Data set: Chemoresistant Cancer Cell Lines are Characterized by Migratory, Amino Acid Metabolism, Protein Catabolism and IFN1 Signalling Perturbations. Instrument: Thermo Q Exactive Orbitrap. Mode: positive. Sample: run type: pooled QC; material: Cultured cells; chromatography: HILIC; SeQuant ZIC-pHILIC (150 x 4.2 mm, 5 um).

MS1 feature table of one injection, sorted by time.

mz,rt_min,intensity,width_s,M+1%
374.1710,4.41,3.0e6,5,-
231.1702,4.41,2.4e6,5,-
466.2005,4.41,2.4e6,5,-
120.0808,4.41,1.6e6,5,-
220.0997,4.41,1.6e6,4,-
216.1595,4.41,1.4e6,4,-
218.1388,4.41,1.3e6,5,-
288.2169,4.41,1.1e6,4,-
198.1490,4.41,1.0e6,3,-
185.1172,4.41,8.2e5,5,-
216.1230,4.41,8.1e5,5,-
158.1176,4.43,5.1e6,4,-
201.1122,4.43,4.5e6,4,-
219.1227,4.43,4.3e6,4,-
372.2491,4.43,4.0e6,4,-
183.1380,4.43,3.7e6,4,-
545.2065,4.43,3.5e6,5,-
186.1125,4.43,3.3e6,4,-
277.1181,4.43,3.2e6,3,-
299.1058,4.43,2.9e6,4,-
201.1486,4.43,2.5e6,3,-
91.0544,4.43,2.5e6,9,-
229.1548,4.43,2.4e6,4,-
514.2495,4.43,2.4e6,4,45
208.0969,4.43,2.3e6,4,-
358.2073,4.43,2.1e6,4,-
413.2874,4.43,1.9e6,4,-
165.1274,4.43,1.9e6,3,-
271.1658,4.43,1.7e6,3,-
169.0860,4.43,1.5e6,3,-
211.1078,4.43,1.5e6,4,-
174.1126,4.43,1.4e6,4,-
183.1017,4.43,1.3e6,5,-
188.1282,4.43,1.3e6,16,-
378.1768,4.43,1.3e6,4,-
239.1386,4.43,1.3e6,5,-
300.7061,4.43,1.3e6,4,-
173.0809,4.43,1.3e6,4,-
200.1284,4.43,1.2e6,6,-
222.1123,4.43,1.2e6,4,-
116.0706,4.43,1.2e6,8,-
257.1496,4.43,1.2e6,14,-
130.0863,4.43,1.2e6,15,-
297.0897,4.43,1.1e6,4,-
184.0605,4.43,1.1e6,8,-
341.2624,4.43,1.0e6,7,-
147.1169,4.43,1.0e6,3,-
228.1229,4.43,9.9e5,11,-
166.0862,4.43,9.6e5,6,-
128.1070,4.43,9.4e5,24,-
217.1544,4.43,9.2e5,4,-
269.1382,4.43,8.5e5,9,-
188.0919,4.43,8.4e5,5,-
196.0967,4.43,8.1e5,13,-
190.0534,4.44,4.8e6,6,-
212.1492,4.44,2.1e6,5,-
911.2404,4.44,1.3e6,3,-
276.1808,4.44,9.4e5,5,-
354.1438,4.44,8.4e5,5,-
519.0394,4.46,1.1e6,10,-
296.1352,4.46,1.1e6,5,-
209.1649,4.46,1.0e6,8,-
267.1450,4.47,2.8e6,15,-
581.9671,4.47,1.7e6,18,-
520.0416,4.47,1.4e6,13,30
315.1743,4.47,1.0e6,30,-
208.0637,4.47,8.7e5,19,-
162.0584,4.49,4.0e6,10,-
260.1855,4.49,2.4e6,12,-
160.0968,4.49,1.8e6,13,-
518.0444,4.50,2.2e6,14,-
222.0795,4.50,1.6e6,11,-
462.3489,4.52,2.6e6,22,59
478.1077,4.52,2.5e6,13,25
517.0397,4.52,1.7e6,13,-
87.4000,4.53,1.8e6,22,-
1099.0035,4.53,9.5e5,10,-
838.6277,4.53,8.9e5,25,-
279.1589,4.53,8.1e5,71,-
377.3451,4.55,3.5e6,15,16
579.9690,4.55,1.4e6,17,-
619.9877,4.55,1.1e6,15,57
950.8184,4.55,1.0e6,5,-
1069.5446,4.55,9.8e5,5,-
87.5113,4.55,8.3e5,15,-
452.2844,4.55,7.8e5,17,-
680.4760,4.58,1.7e6,17,-
621.9861,4.58,1.4e6,13,46
270.1546,4.58,8.4e5,12,-
341.3048,4.59,1.5e6,19,-
170.1175,4.59,1.2e6,15,-
91.0543,4.59,9.7e5,6,-
190.1074,4.61,3.2e6,15,-
595.6397,4.61,1.0e6,11,-
206.0845,4.62,1.1e6,15,-
353.2658,4.64,2.3e6,26,29
174.0583,4.64,1.3e6,11,-
158.0812,4.67,1.1e6,16,-
144.0656,4.68,3.7e6,13,-
375.2388,4.68,3.5e6,22,-
178.0861,4.68,2.0e6,46,-
150.0584,4.68,1.8e6,10,-
395.2149,4.68,1.8e6,15,-
253.9904,4.68,1.7e6,10,-
295.0172,4.68,1.1e6,13,-
144.9582,4.68,9.2e5,5,-
156.1384,4.68,8.1e5,7,-
381.2971,4.70,3.0e6,34,-
290.1021,4.70,9.8e5,13,-
105.0335,4.71,1.1e6,16,-
144.9662,4.73,1.7e6,15,-
174.0220,4.73,7.7e5,15,-
242.7923,4.73,7.6e5,5,-
355.2229,4.74,1.4e6,17,-
410.1380,4.74,9.2e5,15,-
467.1959,4.74,8.4e5,24,-
780.5507,4.74,8.1e5,26,-
187.0600,4.74,7.7e5,15,-
709.3780,4.76,9.0e5,24,-
297.0152,4.76,7.6e5,14,-
349.7660,4.77,2.7e6,28,-
418.2910,4.77,1.5e6,17,-
617.4057,4.80,1.2e6,18,-
91.0542,4.80,8.0e5,5,-
145.0301,4.82,8.4e5,15,-
114.0551,4.83,1.9e6,11,-
180.0898,4.83,7.7e5,10,-
616.4060,4.85,3.1e6,20,-
276.1264,4.85,9.3e5,18,-
144.9623,4.87,3.2e6,6,-
144.9976,4.87,2.3e6,12,-
146.9961,4.87,1.0e6,9,-
440.1484,4.87,8.2e5,19,-
229.1182,4.87,7.9e5,11,-
146.9899,4.88,1.5e6,20,-
637.3852,4.88,9.3e5,21,55
234.0769,4.90,3.8e6,64,12
350.2675,4.90,9.2e5,25,-
751.4087,4.91,2.2e6,49,-
348.7726,4.93,1.7e6,18,-
389.8119,4.93,9.5e5,13,-
144.9662,4.94,2.6e6,16,-
950.7071,4.94,8.1e5,7,-
215.0353,4.96,1.3e6,68,-
146.9640,4.96,1.1e6,12,-
123.9644,4.97,2.1e6,82,-
91.0541,4.97,8.8e5,10,-
250.0508,4.97,8.0e5,21,-
106.0864,4.97,7.7e5,31,-
146.9706,4.99,1.2e6,9,-
436.2333,4.99,7.8e5,9,-
121.9662,5.00,4.5e6,86,-
145.0022,5.00,3.3e6,13,-
130.9664,5.00,2.2e6,68,-
357.0879,5.00,1.6e6,46,-
147.0006,5.00,1.5e6,13,-
642.6020,5.00,1.4e6,59,-
87.3999,5.00,1.1e6,11,-
224.1281,5.00,1.0e6,64,-
774.6372,5.00,9.7e5,22,-
131.9617,5.00,7.7e5,30,-
214.0907,5.02,4.3e6,63,-
144.9702,5.03,3.8e6,82,-
112.0870,5.03,3.2e6,85,-
104.0707,5.03,1.7e6,32,-
95.0604,5.03,1.2e6,54,-
144.1021,5.03,7.7e5,31,-
380.1636,5.05,1.2e6,15,-
774.5945,5.05,8.4e5,35,-
194.1175,5.05,8.0e5,79,-
144.9373,5.06,1.4e6,30,-
144.9603,5.11,2.7e6,5,-
162.9844,5.11,1.1e6,43,-
141.1135,5.14,2.7e6,78,-
210.8988,5.14,1.1e6,70,-
91.0543,5.14,9.9e5,12,-
186.1239,5.14,9.8e5,68,-
214.0998,5.17,8.5e5,45,-
146.9924,5.18,1.8e6,49,-
146.0813,5.18,8.6e5,58,-
145.9792,5.23,4.2e6,95,-
146.9590,5.23,1.3e6,19,-
146.9961,5.23,1.3e6,22,-
376.1012,5.23,1.1e6,35,-
147.0042,5.23,8.1e5,8,-
172.1163,5.23,7.7e5,66,-
136.0757,5.24,1.4e6,62,-
132.9647,5.24,1.0e6,101,-
87.3999,5.24,9.3e5,7,-
212.8970,5.26,1.1e6,74,-
705.2240,5.26,8.2e5,25,-
144.9349,5.27,1.5e6,36,-
91.0543,5.27,1.2e6,5,-
138.0662,5.29,1.0e6,42,-
192.1020,5.29,7.7e5,31,-
355.1118,5.30,1.9e6,37,-
144.9610,5.32,2.9e6,13,-
91.0544,5.32,1.2e6,6,-
242.7919,5.32,7.9e5,79,-
375.0981,5.33,5.0e6,42,-
146.9998,5.33,1.7e6,30,-
146.9646,5.33,9.7e5,7,-
471.3528,5.33,8.7e5,44,-
87.3997,5.33,8.6e5,7,-
196.8841,5.37,1.8e6,85,-
145.0302,5.37,1.4e6,23,-
727.2066,5.37,9.8e5,28,-
391.0722,5.38,7.9e5,25,-
144.9916,5.40,4.3e6,9,-
161.0792,5.40,1.5e6,22,-
130.1591,5.40,1.3e6,56,-
772.6181,5.41,1.3e6,7,-
91.0544,5.43,9.1e5,19,-
145.0268,5.44,1.4e6,45,-
772.6266,5.47,1.5e6,12,-
144.9941,5.49,4.3e6,95,-
735.5689,5.49,8.0e5,17,-
87.3999,5.50,1.1e6,16,-
422.7439,5.50,7.6e5,8,-
144.9618,5.53,2.4e6,12,-
146.9682,5.53,1.6e6,104,-
144.9726,5.55,3.9e6,37,-
184.0606,5.56,8.1e5,25,-
147.9775,5.58,2.0e6,94,-
253.9905,5.58,9.4e5,22,-
151.8616,5.61,8.8e5,79,-
244.8783,5.62,1.6e6,55,-
180.0656,5.64,4.1e6,37,-
211.1076,5.64,2.4e6,41,-
144.9375,5.64,1.4e6,59,-
174.0219,5.64,8.0e5,41,-
168.1229,5.65,8.7e5,48,-
176.0376,5.67,1.9e6,82,-
772.6206,5.67,1.5e6,31,-
144.9594,5.68,1.4e6,9,-
242.8804,5.68,1.3e6,45,-
145.0011,5.70,3.7e6,29,-
146.9644,5.70,1.1e6,27,-
416.7788,5.82,2.1e6,97,-
281.8195,5.83,3.9e6,120,-
300.2895,5.83,1.7e6,71,-
146.9904,5.83,1.3e6,27,-
206.1389,5.83,1.0e6,21,-
195.0848,5.83,9.4e5,9,-
151.0966,5.85,1.5e6,39,-
147.0028,5.85,1.2e6,18,-
185.1285,5.85,9.9e5,29,-
91.0542,5.85,7.9e5,8,-
145.0039,5.88,3.0e6,15,-
144.9575,5.88,1.6e6,5,-
144.9666,5.88,1.6e6,10,-
144.9976,5.93,2.2e6,15,-
144.9634,5.94,2.5e6,20,-
192.1384,5.94,1.0e6,84,-
146.9611,5.96,1.1e6,15,-
333.8108,5.96,7.9e5,11,-
327.8468,5.97,2.7e6,120,-
146.9926,5.97,1.3e6,42,-
152.0499,5.99,8.1e5,23,-
285.8159,6.03,2.2e6,124,-
144.9341,6.06,1.0e6,23,-
774.6363,6.06,8.4e5,49,-
283.8176,6.11,4.7e6,139,-
412.7827,6.11,2.0e6,89,-
146.9962,6.11,1.0e6,33,-
772.6215,6.12,1.2e6,29,-
419.7727,6.29,9.0e5,73,-
370.7524,6.30,1.4e6,67,-
377.0451,6.32,8.3e5,31,-
374.7487,6.33,1.5e6,96,-
414.7809,6.35,3.3e6,110,-
463.6824,6.36,1.0e6,31,-
144.9614,6.41,2.4e6,5,-
145.0003,6.41,1.3e6,8,-
372.7498,6.46,2.5e6,83,-
507.7092,6.46,9.9e5,9,-
501.7150,6.46,7.9e5,71,-
190.0896,6.50,2.2e6,34,-
276.1955,6.52,1.9e6,84,-
589.6452,6.52,1.9e6,57,-
597.6380,6.52,1.3e6,62,-
558.4538,6.55,9.3e5,35,36
220.1906,6.56,4.0e6,64,15
167.1430,6.56,3.3e6,26,-
203.1641,6.56,3.1e6,59,16
503.7136,6.59,1.5e6,74,-
145.0036,6.59,1.3e6,15,-
591.6438,6.61,4.8e6,70,-
586.4854,6.61,2.0e6,42,41
686.5694,6.67,9.1e5,52,-
310.1297,6.68,2.1e6,63,-
496.3395,6.73,1.6e6,45,40
149.1325,6.73,1.2e6,23,-
400.2437,6.76,1.9e6,77,-
186.1571,6.76,8.2e5,40,-
288.2531,6.77,2.1e6,79,-
336.1804,6.77,8.6e5,44,-
232.1906,6.77,8.2e5,54,-
279.1589,6.77,7.8e5,39,-
144.9622,6.79,2.0e6,8,-
769.5069,6.79,9.7e5,34,-
259.2201,6.82,9.1e5,26,-
594.6438,6.82,7.8e5,54,-
595.6398,6.83,3.3e6,63,-
678.5761,6.83,7.9e5,27,-
257.1495,6.85,2.1e6,38,-
506.7077,6.86,5.1e6,90,-
383.2172,6.88,1.6e6,82,-
145.0046,6.88,9.8e5,10,-
244.1905,6.89,1.6e6,19,-
508.7058,6.89,1.5e6,55,-
288.1440,6.91,8.0e5,29,-
684.5716,6.94,2.0e6,60,-
256.1650,6.94,7.7e5,15,-
387.2486,6.97,4.9e6,18,40
505.7119,6.97,1.4e6,57,-
351.2502,6.98,2.1e6,8,-
145.0006,6.98,1.5e6,13,-
482.3602,7.00,9.2e5,17,-
410.3265,7.02,1.4e6,10,-
773.5033,7.02,9.8e5,38,-
593.6419,7.03,5.3e6,67,-
331.2536,7.03,1.4e6,16,-
202.0897,7.03,1.0e6,7,-
453.4469,7.03,9.8e5,9,-
475.3254,7.05,4.9e6,8,29
701.4928,7.05,4.9e6,9,55
498.4013,7.05,2.3e6,10,-
276.7278,7.05,2.1e6,18,51
195.1229,7.05,1.9e6,18,-
113.3348,7.05,1.5e6,13,-
695.1271,7.05,1.3e6,8,-
724.5673,7.05,1.2e6,10,68
461.6840,7.05,9.8e5,43,-
322.8671,7.05,9.5e5,5,-
862.4355,7.05,8.7e5,13,-
682.5733,7.06,2.5e6,58,-
680.5724,7.06,2.1e6,54,-
679.5734,7.06,1.0e6,17,-
322.8275,7.06,9.9e5,5,-
324.8656,7.06,8.4e5,5,-
435.3401,7.06,8.3e5,9,-
227.6771,7.08,1.9e6,8,-
905.6769,7.08,1.0e6,5,-
209.1647,7.09,3.9e6,5,-
272.2332,7.09,3.6e6,7,-
100.1123,7.09,2.0e6,6,-
326.3779,7.09,1.9e6,7,-
461.8571,7.09,1.6e6,11,-
342.2648,7.09,1.2e6,10,-
240.1230,7.11,5.0e6,5,-
168.1230,7.11,4.0e6,4,-
332.3309,7.11,1.3e6,14,-
344.2800,7.11,7.8e5,15,-
524.2649,7.12,4.4e6,5,-
325.1212,7.12,2.9e6,5,-
239.1387,7.12,2.7e6,5,-
360.2490,7.12,2.4e6,4,-
161.0709,7.12,2.2e6,4,-
274.1079,7.12,2.2e6,4,-
201.1122,7.12,1.7e6,5,-
354.1436,7.12,1.4e6,5,-
356.2549,7.12,1.2e6,4,-
206.1387,7.14,4.9e6,4,-
252.1440,7.14,4.7e6,4,-
528.1783,7.14,4.2e6,5,-
211.1077,7.14,3.8e6,5,-
226.1074,7.14,3.7e6,4,-
235.1178,7.14,3.4e6,4,-
91.0540,7.14,2.3e6,6,-
130.0863,7.14,2.2e6,18,-
371.2649,7.14,2.1e6,4,-
222.0796,7.14,1.8e6,4,-
545.2063,7.14,1.8e6,4,-
236.1856,7.14,1.7e6,4,-
273.0902,7.14,1.4e6,4,-
377.0452,7.14,1.0e6,6,-
466.2004,7.14,1.0e6,4,-
205.0642,7.15,5.0e6,5,-
599.4012,7.15,4.4e6,31,41
146.0597,7.15,4.4e6,4,-
190.1075,7.15,4.1e6,5,-
105.0336,7.15,3.7e6,4,-
277.1180,7.15,3.6e6,5,-
372.2485,7.15,3.2e6,3,-
150.0585,7.15,3.2e6,4,-
393.2606,7.15,3.1e6,4,-
172.0968,7.15,2.5e6,5,-
247.1076,7.15,2.2e6,5,-
118.0652,7.15,2.1e6,5,-
160.0969,7.15,2.0e6,7,-
243.1341,7.15,2.0e6,4,-
526.3726,7.15,1.8e6,5,-
188.1283,7.15,1.8e6,5,-
186.1126,7.15,1.7e6,7,-
138.0550,7.15,1.6e6,4,-
203.1392,7.15,1.2e6,5,-
204.0690,7.15,1.1e6,4,-
85.0265,7.15,1.1e6,13,-
152.0498,7.17,5.2e6,9,-
